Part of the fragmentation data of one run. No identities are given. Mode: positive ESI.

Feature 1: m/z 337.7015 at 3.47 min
m/z 251.0809 314; 233.0704 328; 231.1511 335; 194.0813 575; 177.1118 342; 166.0867 999; 148.0768 557; 133.0865 667; 110.0684 371; 89.0585 378

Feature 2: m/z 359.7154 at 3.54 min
m/z 277.0956 124; 251.0761 122; 233.0705 198; 207.0529 145; 177.1119 308; 133.0867 543; 131.0697 127; 102.0690 129; 90.0620 122; 89.0595 999

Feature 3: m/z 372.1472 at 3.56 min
m/z 372.1477 920; 356.1203 90; 343.1217 89; 327.1430 221; 326.1423 999; 325.1333 146; 313.1295 92; 312.1260 557; 298.1109 86; 178.0867 62

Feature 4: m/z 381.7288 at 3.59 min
m/z 233.0707 104; 177.1131 306; 144.0752 107; 133.0866 952; 131.0709 66; 124.0802 63; 102.0671 88; 89.0599 999; 80.0551 102; 73.0299 62

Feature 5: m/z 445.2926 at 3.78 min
m/z 399.1429 202; 340.1606 178; 177.1132 670; 166.0933 93; 144.0773 116; 133.0864 820; 124.0814 187; 102.0689 106; 89.0598 999; 87.0447 124

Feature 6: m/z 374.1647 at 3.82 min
m/z 374.1647 999; 330.1665 20; 329.1615 133; 328.1591 588; 231.1149 62; 214.0896 15; 202.0874 28; 185.1083 62; 158.0970 21; 134.0970 17

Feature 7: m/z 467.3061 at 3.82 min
m/z 344.1773 164; 221.1404 110; 177.1130 414; 166.0913 114; 144.0781 191; 133.0866 999; 124.0813 113; 102.0687 155; 89.0599 797; 87.0450 78

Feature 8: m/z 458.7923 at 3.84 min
m/z 416.3089 76; 415.3087 399; 414.3032 999; 396.3002 84; 355.2861 70; 177.1120 78; 157.1327 60; 142.9398 106; 133.0864 297; 89.0604 234

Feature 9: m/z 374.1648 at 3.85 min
m/z 374.1652 999; 330.1671 94; 329.1658 166; 328.1598 705; 259.1371 47; 231.1144 130; 214.0902 57; 185.1065 124; 134.0970 72

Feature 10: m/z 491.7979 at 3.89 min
m/z 221.1392 108; 177.1138 430; 166.0915 97; 144.0785 204; 133.0870 854; 124.0815 139; 102.0671 78; 90.0624 85; 89.0601 999; 73.0299 83

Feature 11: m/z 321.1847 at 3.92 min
m/z 275.1787 105; 196.0987 235; 178.0878 453; 169.1069 77; 168.1032 826; 150.0926 999; 136.0767 871; 126.0920 373; 108.0814 906; 83.0866 200

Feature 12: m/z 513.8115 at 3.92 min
m/z 221.1415 130; 178.1156 80; 177.1134 466; 166.0916 118; 144.0781 238; 134.0902 78; 133.0869 999; 124.0814 106; 102.0684 90; 89.0605 752

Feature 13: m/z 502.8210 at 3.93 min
m/z 177.1137 310; 146.0945 92; 144.0773 180; 133.0868 999; 124.0821 143; 102.0682 217; 89.0603 605; 87.0439 89; 80.0543 86; 73.0291 91

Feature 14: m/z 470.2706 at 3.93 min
m/z 470.2697 551; 347.1920 30; 346.1878 261; 345.1851 999; 344.1772 55; 285.1619 44; 272.1540 38; 180.1040 60; 166.0879 83; 126.0922 53

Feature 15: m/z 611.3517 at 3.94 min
m/z 611.3494 64; 594.3436 255; 593.3405 618; 469.2588 357; 468.2550 999; 345.1806 106; 344.1770 458; 343.1693 179; 329.1537 66; 301.1576 134

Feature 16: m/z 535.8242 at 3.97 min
m/z 221.1408 144; 177.1138 487; 166.0910 132; 155.1000 100; 144.0784 249; 133.0870 999; 124.0810 156; 102.0679 188; 89.0603 841; 87.0446 89

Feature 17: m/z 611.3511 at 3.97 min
m/z 611.3503 71; 594.3428 251; 593.3409 644; 469.2599 315; 468.2542 999; 345.1800 91; 344.1767 347; 343.1694 157; 329.1550 55; 301.1579 129

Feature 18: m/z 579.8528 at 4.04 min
m/z 265.1677 78; 221.1409 176; 177.1142 593; 166.0910 143; 155.1007 96; 144.0780 209; 133.0869 999; 124.0826 129; 102.0685 89; 89.0604 540

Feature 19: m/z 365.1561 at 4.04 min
m/z 365.1569 999; 350.1307 371; 349.1233 219; 338.1435 145; 336.1312 90; 325.1371 74; 247.1030 82; 222.1033 80; 193.0734 88; 171.0946 95

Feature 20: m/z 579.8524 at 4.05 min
m/z 221.1421 154; 177.1138 442; 166.0922 224; 155.1004 100; 144.0781 382; 133.0876 999; 124.0822 147; 102.0690 103; 89.0605 719; 80.0555 93

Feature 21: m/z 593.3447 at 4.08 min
m/z 593.3422 407; 470.2682 66; 469.2619 174; 468.2555 223; 346.1832 36; 345.1815 245; 344.1776 999; 343.1700 483; 133.0875 58; 89.0605 37

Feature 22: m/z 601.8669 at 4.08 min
m/z 221.1400 161; 188.1051 167; 177.1146 549; 166.0920 256; 155.0997 87; 144.0788 368; 133.0872 999; 124.0827 99; 102.0681 164; 89.0606 676

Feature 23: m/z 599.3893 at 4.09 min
m/z 596.3566 483; 471.2731 256; 346.1838 205; 221.1399 156; 177.1137 554; 166.0922 207; 155.1008 167; 144.0786 257; 133.0874 999; 89.0604 550

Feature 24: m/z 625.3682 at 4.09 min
m/z 623.0416 261; 622.0378 999; 594.3436 146; 593.3423 376; 540.0134 122; 469.2592 159; 468.2556 449; 344.1779 195; 343.1712 69; 301.1602 60

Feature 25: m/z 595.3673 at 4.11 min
m/z 595.3671 666; 593.3510 42; 472.2854 44; 471.2827 320; 470.2795 999; 346.1946 134; 345.1916 571; 344.1833 135; 343.1757 50; 166.0908 45

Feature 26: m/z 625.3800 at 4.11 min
m/z 623.0504 245; 622.0478 999; 594.3541 124; 593.3510 292; 540.0201 114; 478.0040 59; 469.2672 128; 468.2635 364; 344.1833 166; 133.0898 63

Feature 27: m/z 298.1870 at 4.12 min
m/z 286.1693 251; 285.1676 987; 272.1602 328; 225.1454 312; 212.1370 264; 180.1073 258; 166.0902 910; 152.0740 336; 126.0941 999; 83.0875 585

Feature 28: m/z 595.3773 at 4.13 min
m/z 595.3773 639; 472.2933 43; 471.2908 314; 470.2875 999; 346.2006 143; 345.1975 579; 344.1892 64; 180.1100 26; 166.0937 51; 126.0968 27

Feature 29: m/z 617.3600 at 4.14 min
m/z 617.3589 999; 540.0312 146; 493.2721 208; 492.2696 694; 367.1801 199; 327.1838 257; 315.1818 246; 202.0930 417; 190.0918 238; 148.0796 152

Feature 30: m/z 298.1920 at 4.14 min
m/z 285.1731 785; 272.1633 334; 271.1533 310; 212.1400 321; 180.1093 466; 178.0941 343; 166.0936 999; 152.0765 452; 126.0972 991; 83.0888 640

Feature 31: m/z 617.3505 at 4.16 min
m/z 617.3519 999; 558.0355 279; 540.0243 784; 492.2624 828; 478.0085 279; 367.1761 190; 327.1783 264; 315.1773 333; 202.0908 514; 190.0894 335

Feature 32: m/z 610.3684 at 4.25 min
m/z 610.3680 999; 608.3532 38; 485.2809 38; 293.1863 40; 275.1760 39; 180.1034 44; 169.1045 25; 168.1043 148; 129.1037 26; 86.0990 23

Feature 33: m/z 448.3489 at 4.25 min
m/z 446.3348 65; 432.3365 61; 431.3389 438; 430.3377 999; 429.3257 55; 325.1634 49; 273.2265 109; 255.2116 52; 161.1374 45; 128.0717 136

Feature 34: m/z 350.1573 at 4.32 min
m/z 198.0602 210; 181.0517 76; 180.0490 999; 167.0898 45; 166.0872 806; 153.0556 71; 152.0540 442; 148.0775 65; 126.0918 107; 83.0870 50

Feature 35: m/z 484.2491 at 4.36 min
m/z 361.1680 47; 360.1673 208; 359.1627 999; 332.1755 111; 331.1690 320; 299.1418 52; 271.1469 116; 194.0848 47; 152.0750 90; 126.0918 73

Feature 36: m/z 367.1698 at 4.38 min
m/z 367.1698 999; 350.1436 36; 225.1225 23; 224.1197 124; 207.0931 53; 197.1088 30; 195.0928 45; 192.0700 21; 182.0857 23; 156.0817 24

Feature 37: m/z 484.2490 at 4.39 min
m/z 361.1640 66; 360.1647 302; 359.1635 999; 350.9872 62; 332.1717 73; 331.1682 482; 300.0268 91; 271.1506 77; 258.1380 71; 126.0930 90

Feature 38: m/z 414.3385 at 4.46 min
m/z 414.3389 999; 369.1859 17; 368.1759 115; 367.1657 156; 361.1326 21; 360.1323 141; 347.1419 23; 316.1573 24; 315.1534 18; 98.0937 17

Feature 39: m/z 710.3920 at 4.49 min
m/z 710.3959 999; 708.3813 123; 596.3501 82; 595.3566 247; 587.3224 74; 586.3200 118; 585.3093 385; 584.3046 90; 460.2231 64; 293.1328 83

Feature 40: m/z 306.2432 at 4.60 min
m/z 306.2441 999; 80.0492 199

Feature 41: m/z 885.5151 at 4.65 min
m/z 885.5154 999; 883.4960 133; 762.4309 30; 761.4340 53; 760.4273 115; 635.3435 31; 591.3155 55; 468.2543 28; 466.2351 30; 343.1663 68

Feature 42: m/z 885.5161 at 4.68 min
m/z 885.5129 999; 883.4951 186; 761.4160 58; 760.4292 178; 758.4117 30; 635.3586 26; 593.3355 28; 468.2469 64; 466.2369 35; 343.1622 115

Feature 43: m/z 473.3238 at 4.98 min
m/z 473.3229 999; 471.3101 258; 133.1017 54; 129.1018 54; 80.9471 71

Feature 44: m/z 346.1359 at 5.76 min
m/z 341.1281 57; 323.1198 54; 305.1081 64; 243.1651 38; 225.1516 62; 192.8780 41; 172.9430 139; 154.9324 500; 138.9166 52; 136.9210 999

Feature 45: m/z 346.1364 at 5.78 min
m/z 341.1312 30; 323.1187 64; 307.1098 25; 305.1087 50; 243.1593 40; 190.9535 36; 172.9416 218; 154.9310 420; 138.9178 46; 136.9210 999

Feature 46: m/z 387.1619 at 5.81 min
m/z 341.1297 159; 323.1184 142; 305.1076 243; 272.8363 34; 192.8776 50; 190.9523 57; 172.9422 126; 154.9321 391; 138.9161 64; 136.9213 999

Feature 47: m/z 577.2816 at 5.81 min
m/z 329.1361 23; 313.1238 58; 312.1279 122; 311.1268 999; 291.1422 21; 144.9342 21; 142.9377 203

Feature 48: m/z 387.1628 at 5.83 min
m/z 342.1331 32; 341.1299 130; 323.1195 208; 306.1121 71; 305.1078 233; 192.8800 73; 172.9419 170; 154.9311 239; 138.9171 55; 136.9210 999

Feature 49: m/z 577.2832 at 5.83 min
m/z 329.1362 28; 313.1235 66; 312.1283 198; 311.1264 999; 142.9379 182

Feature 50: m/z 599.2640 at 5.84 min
m/z 599.2603 44; 313.1216 117; 312.1304 155; 311.1259 999; 142.9383 197

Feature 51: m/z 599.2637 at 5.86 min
m/z 599.2663 34; 329.1375 28; 313.1258 114; 312.1305 155; 311.1264 999; 142.9380 148

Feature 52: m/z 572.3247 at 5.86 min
m/z 522.8082 55; 522.3146 133; 327.1953 113; 311.1261 999; 309.1838 107; 290.1490 88; 289.1435 681; 142.9378 152; 121.0984 56; 120.9558 369

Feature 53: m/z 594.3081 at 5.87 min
m/z 544.3182 29; 443.0690 20; 313.1297 50; 312.1295 137; 311.1264 999; 256.8716 35; 142.9385 156

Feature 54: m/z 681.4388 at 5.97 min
m/z 433.2929 67; 417.2878 47; 416.2857 240; 415.2821 999; 414.2694 94; 413.2665 292; 358.2767 22; 357.2805 38; 311.1253 36

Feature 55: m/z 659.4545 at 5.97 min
m/z 374.2771 115; 373.2710 148; 358.2834 278; 357.2798 999; 355.2641 460; 339.2667 101; 337.2534 204; 311.1259 316; 275.2026 82; 247.1684 106

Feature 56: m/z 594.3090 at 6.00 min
m/z 329.1378 26; 313.1259 29; 312.1288 123; 311.1259 999; 142.9371 133

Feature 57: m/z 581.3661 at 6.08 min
m/z 581.3647 999; 311.1309 37; 226.8900 17

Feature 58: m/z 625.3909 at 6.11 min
m/z 625.3928 515; 623.0313 254; 622.0294 999; 558.0160 38; 540.0072 118; 477.9926 51; 475.9956 33; 455.9908 22; 393.9705 33

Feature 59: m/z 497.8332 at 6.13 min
m/z 495.2720 335; 481.2751 403; 437.2484 533; 393.2209 298; 349.1919 373; 305.1655 284; 177.1169 551; 147.0845 460; 133.0895 999; 89.0620 647

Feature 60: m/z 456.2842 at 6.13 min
m/z 456.2834 999; 453.2736 123; 451.2429 154; 437.2495 141; 393.2206 248; 349.1936 123; 305.1671 203; 147.0846 168; 133.0891 218; 89.0616 234

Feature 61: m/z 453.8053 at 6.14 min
m/z 451.2424 476; 437.2492 720; 393.2214 675; 349.1942 492; 305.1659 519; 261.1386 457; 191.1133 456; 147.0845 889; 133.0891 991; 89.0620 999

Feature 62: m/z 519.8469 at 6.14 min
m/z 495.2712 207; 481.2770 424; 437.2492 334; 393.2215 296; 349.1938 242; 177.1174 430; 147.0843 299; 144.0810 219; 133.0895 999; 89.0618 702

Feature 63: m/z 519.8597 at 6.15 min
m/z 495.2845 188; 481.2883 438; 437.2602 378; 393.2306 260; 349.2041 218; 305.1734 193; 177.1214 459; 147.0883 345; 133.0926 999; 89.0641 809

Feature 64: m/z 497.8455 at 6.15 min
m/z 495.2830 295; 481.2873 487; 437.2602 416; 393.2295 253; 349.2024 302; 191.1169 214; 177.1217 434; 147.0885 324; 133.0923 999; 89.0638 736

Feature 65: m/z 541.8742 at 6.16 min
m/z 539.3121 221; 525.3164 336; 481.2881 336; 437.2591 234; 393.2321 249; 177.1214 498; 147.0877 240; 144.0841 245; 133.0927 999; 89.0643 579

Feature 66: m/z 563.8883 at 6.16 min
m/z 525.3169 356; 481.2881 299; 437.2598 246; 393.2303 229; 221.1496 181; 177.1215 511; 147.0877 198; 144.0842 265; 133.0927 999; 89.0640 664

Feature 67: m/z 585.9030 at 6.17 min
m/z 569.3477 333; 525.3174 342; 481.2893 266; 437.2586 223; 177.1217 540; 166.0986 210; 147.0882 212; 144.0843 327; 133.0926 999; 89.0640 592

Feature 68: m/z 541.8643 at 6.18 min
m/z 539.3043 298; 525.3086 398; 481.2796 436; 437.2514 309; 393.2243 240; 177.1183 678; 147.0854 264; 144.0814 357; 133.0903 999; 89.0623 774

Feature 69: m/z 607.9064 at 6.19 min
m/z 569.3372 269; 525.3060 289; 481.2787 200; 316.1973 364; 188.1092 157; 177.1193 531; 166.0953 237; 144.0822 301; 133.0904 999; 89.0620 551

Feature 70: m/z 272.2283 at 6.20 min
m/z 183.1803 29; 123.1190 26; 109.1031 107; 95.0872 225; 91.0594 29; 90.0565 999; 85.1023 46; 81.0713 64; 71.0872 49; 67.0551 26

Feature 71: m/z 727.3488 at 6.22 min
m/z 727.3482 999; 628.4200 17; 627.4152 54; 626.4137 21; 625.4061 33; 459.3557 29; 294.2112 25; 277.2230 24; 233.1965 19; 133.0877 16

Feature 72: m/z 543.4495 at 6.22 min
m/z 273.2315 183; 272.2281 999; 254.2173 20; 183.1783 140; 109.1032 35; 95.0872 34; 91.0596 37; 90.0566 910

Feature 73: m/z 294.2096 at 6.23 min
m/z 294.2088 999; 285.1993 38; 284.1953 63; 268.1863 31; 267.1875 133; 266.1904 80; 241.1572 39; 224.1435 39; 223.1392 51; 112.0390 216

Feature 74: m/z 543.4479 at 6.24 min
m/z 273.2307 176; 272.2274 968; 183.1777 139; 109.1030 35; 95.0869 37; 91.0594 39; 90.0563 999

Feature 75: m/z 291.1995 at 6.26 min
m/z 284.1949 682; 267.1816 162; 266.1828 999; 259.1618 169; 254.2147 144; 241.1515 251; 225.1549 118; 223.1396 334; 128.0020 91; 81.9976 140

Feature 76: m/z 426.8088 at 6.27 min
m/z 328.1840 845; 311.1768 203; 310.1736 999; 302.2048 405; 285.1964 156; 284.1935 881; 267.1870 144; 266.1823 751; 241.1488 231; 90.0557 346

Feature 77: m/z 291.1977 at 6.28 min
m/z 284.1913 786; 267.1833 143; 266.1800 999; 259.1599 123; 241.1495 338; 225.1511 100; 223.1385 221; 128.0017 108; 112.0366 110; 81.9952 112

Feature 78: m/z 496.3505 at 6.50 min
m/z 496.3496 115; 494.3246 109; 493.3231 254; 313.2785 42; 258.1148 36; 185.0769 55; 184.0771 999; 124.9985 54; 104.1094 164; 86.0971 46

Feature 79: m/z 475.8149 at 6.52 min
m/z 451.2398 549; 407.2136 558; 339.2969 445; 277.2203 369; 233.1945 831; 177.1146 526; 165.0941 344; 147.0838 344; 133.0871 999; 121.0673 943

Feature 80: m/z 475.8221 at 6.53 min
m/z 451.2455 442; 407.2195 400; 277.2254 376; 233.1986 779; 177.1185 448; 165.0966 382; 147.0852 339; 133.0901 870; 121.0687 999; 89.0622 628

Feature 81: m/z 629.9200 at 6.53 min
m/z 627.4212 578; 626.4197 999; 277.2256 145; 233.1984 201; 177.1183 160; 165.0963 71; 147.0842 68; 133.0902 277; 121.0687 121; 89.0623 208

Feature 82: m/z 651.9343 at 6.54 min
m/z 278.2297 679; 277.2257 837; 234.2010 531; 233.1982 931; 177.1184 460; 165.0968 326; 147.0845 432; 133.0905 999; 121.0685 526; 89.0623 792

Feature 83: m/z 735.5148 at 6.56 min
m/z 278.2289 200; 277.2256 999; 234.2012 135; 233.1978 780; 177.1179 365; 165.0963 245; 147.0849 209; 133.0899 878; 121.0683 209; 89.0622 450

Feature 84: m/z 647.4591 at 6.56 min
m/z 278.2291 205; 277.2255 999; 234.2012 176; 233.1979 948; 177.1181 280; 165.0963 316; 147.0851 243; 133.0899 746; 121.0684 310; 89.0623 421

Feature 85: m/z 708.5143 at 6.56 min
m/z 708.5140 587; 691.4861 331; 278.2290 198; 277.2255 999; 233.1980 655; 177.1180 446; 165.0962 247; 133.0900 887; 121.0684 176; 89.0623 412

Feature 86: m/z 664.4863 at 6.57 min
m/z 664.4861 400; 647.4586 344; 278.2289 202; 277.2257 999; 233.1980 698; 177.1180 393; 165.0964 290; 133.0900 848; 121.0685 200; 89.0623 375

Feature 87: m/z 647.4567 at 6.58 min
m/z 278.2280 216; 277.2244 986; 234.2004 188; 233.1969 999; 177.1175 268; 165.0956 318; 147.0845 274; 133.0894 754; 121.0679 336; 89.0620 493

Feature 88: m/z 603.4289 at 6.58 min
m/z 278.2279 201; 277.2244 941; 234.2003 184; 233.1969 999; 177.1176 231; 165.0956 347; 147.0845 267; 133.0894 673; 121.0679 373; 89.0619 444

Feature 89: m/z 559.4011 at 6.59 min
m/z 278.2280 171; 277.2244 815; 234.2004 181; 233.1969 999; 177.1179 189; 165.0956 395; 147.0844 287; 133.0894 573; 121.0679 483; 89.0619 418

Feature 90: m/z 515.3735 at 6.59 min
m/z 278.2279 138; 277.2242 644; 234.2004 197; 233.1967 999; 177.1184 134; 165.0956 442; 147.0843 304; 133.0893 465; 121.0680 630; 89.0619 399

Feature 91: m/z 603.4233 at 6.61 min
m/z 278.2256 193; 277.2220 943; 234.1981 182; 233.1948 999; 177.1161 238; 165.0941 341; 147.0831 265; 133.0883 691; 121.0668 367; 89.0612 431

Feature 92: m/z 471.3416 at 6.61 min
m/z 277.2216 558; 234.1982 197; 233.1947 987; 209.1209 137; 177.1166 137; 165.0943 538; 147.0830 342; 133.0881 414; 121.0668 999; 89.0611 356

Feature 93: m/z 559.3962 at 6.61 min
m/z 278.2254 173; 277.2220 835; 234.1983 193; 233.1947 999; 177.1165 183; 165.0941 402; 147.0832 286; 133.0883 589; 121.0668 480; 89.0611 392

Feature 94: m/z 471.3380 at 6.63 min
m/z 278.2224 109; 277.2194 529; 234.1963 183; 233.1931 999; 209.1199 131; 165.0928 562; 147.0821 349; 133.0872 424; 121.0659 992; 89.0605 417

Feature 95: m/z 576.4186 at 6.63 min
m/z 559.3917 320; 447.2647 232; 277.2201 999; 233.1934 819; 177.1146 338; 165.0929 434; 147.0820 211; 133.0873 779; 121.0660 334; 89.0605 424

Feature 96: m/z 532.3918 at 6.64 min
m/z 515.3646 268; 403.2380 386; 277.2200 986; 233.1931 999; 177.1146 312; 165.0930 584; 147.0820 257; 133.0873 800; 121.0660 563; 89.0605 471

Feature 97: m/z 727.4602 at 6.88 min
m/z 727.4614 999; 292.2355 9

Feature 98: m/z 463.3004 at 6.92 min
m/z 463.3036 999; 450.2603 19; 420.2573 18; 419.2520 174; 414.2409 20; 337.1637 44; 188.0651 19; 156.0734 15; 149.0976 18

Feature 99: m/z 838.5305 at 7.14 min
m/z 838.5308 999; 693.4659 16; 322.2424 22; 278.2212 14; 277.2165 16; 177.1120 26; 133.0858 42; 89.0595 16

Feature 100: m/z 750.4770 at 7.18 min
m/z 750.4769 999; 657.4417 12; 625.3993 31; 605.4151 16; 604.4124 26; 343.2213 27; 277.2164 14; 233.1905 12; 177.1094 17; 133.0855 25

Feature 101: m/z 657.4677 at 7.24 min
m/z 654.4224 381; 516.3513 291; 515.3561 999; 403.2350 604; 277.2166 535; 209.1171 241; 177.1102 480; 165.0901 236; 133.0845 392; 121.0639 305

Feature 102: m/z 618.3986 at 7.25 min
m/z 618.3987 999; 558.0196 111; 540.0068 337; 493.3152 110; 477.9918 93; 475.9911 72; 455.9866 56; 415.9740 44; 393.9712 75; 331.9528 39

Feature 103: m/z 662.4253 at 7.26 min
m/z 662.4241 999; 538.3439 31; 537.3425 116; 419.2582 22; 277.2128 26; 133.0853 29; 89.0585 24

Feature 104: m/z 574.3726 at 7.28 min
m/z 574.3711 999; 451.2960 16; 450.2947 97; 449.2882 337; 277.2195 14; 233.1923 16; 165.0932 15; 133.0835 22; 121.0636 22; 89.0568 13

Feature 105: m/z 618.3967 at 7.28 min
m/z 618.3984 999; 558.0179 187; 540.0073 745; 493.3159 179; 477.9886 257; 475.9925 135; 455.9856 174; 415.9734 82; 413.9788 152; 393.9708 117

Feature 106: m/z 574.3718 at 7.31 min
m/z 574.3716 999; 450.2925 81; 449.2850 417; 277.2174 33; 233.1899 85; 177.1160 31

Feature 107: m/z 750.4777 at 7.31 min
m/z 750.4765 999; 625.3961 16; 277.2154 33; 233.1899 18; 163.0756 16; 133.0838 42; 89.0621 17

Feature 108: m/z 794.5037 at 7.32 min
m/z 794.5025 999; 405.4651 24; 277.2131 33; 233.1893 22; 133.0867 28; 89.0600 24

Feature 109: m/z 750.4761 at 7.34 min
m/z 750.4788 999; 626.4122 20; 625.3881 27; 605.4118 37; 277.2147 59; 177.1109 29

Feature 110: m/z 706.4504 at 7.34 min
m/z 706.4525 999; 644.0073 15; 582.3597 13; 581.3726 36; 277.2147 20; 233.1921 14; 184.0718 49; 133.0845 30

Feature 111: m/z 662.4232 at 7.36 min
m/z 662.4233 999; 537.3350 83; 277.2182 54; 133.0838 32; 102.0608 28; 101.0630 30

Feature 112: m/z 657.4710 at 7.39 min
m/z 537.3368 423; 516.3622 401; 515.3586 999; 403.2327 611; 277.2173 307; 177.1111 263; 165.0893 309; 133.0839 765; 126.0922 223; 121.0646 384

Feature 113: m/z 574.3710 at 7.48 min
m/z 574.3715 999; 450.2850 88; 449.2896 136; 277.2195 45; 233.1888 50; 133.0854 58

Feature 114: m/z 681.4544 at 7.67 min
m/z 681.4551 999; 128.9536 27

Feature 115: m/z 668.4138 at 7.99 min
m/z 668.4095 999; 185.9884 78; 133.0861 87

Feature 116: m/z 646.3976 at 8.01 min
m/z 646.3990 999

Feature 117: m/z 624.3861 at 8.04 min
m/z 624.3842 27; 622.0290 999; 558.0160 37; 540.0048 117; 477.9904 42; 475.9927 26; 455.9860 22

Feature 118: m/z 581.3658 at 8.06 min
m/z 581.3657 999; 158.9646 47

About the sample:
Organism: Homo sapiens
Instrument: maXis
Preparation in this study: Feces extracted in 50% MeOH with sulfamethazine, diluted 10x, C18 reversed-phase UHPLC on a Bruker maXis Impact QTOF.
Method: C18 RP-UHPLC, Bruker maXis Impact
Material: feces
Extract: 50% methanol
Treatment: no buffer
Clinical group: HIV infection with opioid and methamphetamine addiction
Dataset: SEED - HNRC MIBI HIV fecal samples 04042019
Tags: CMI, SEED, HIV, fecal, Human
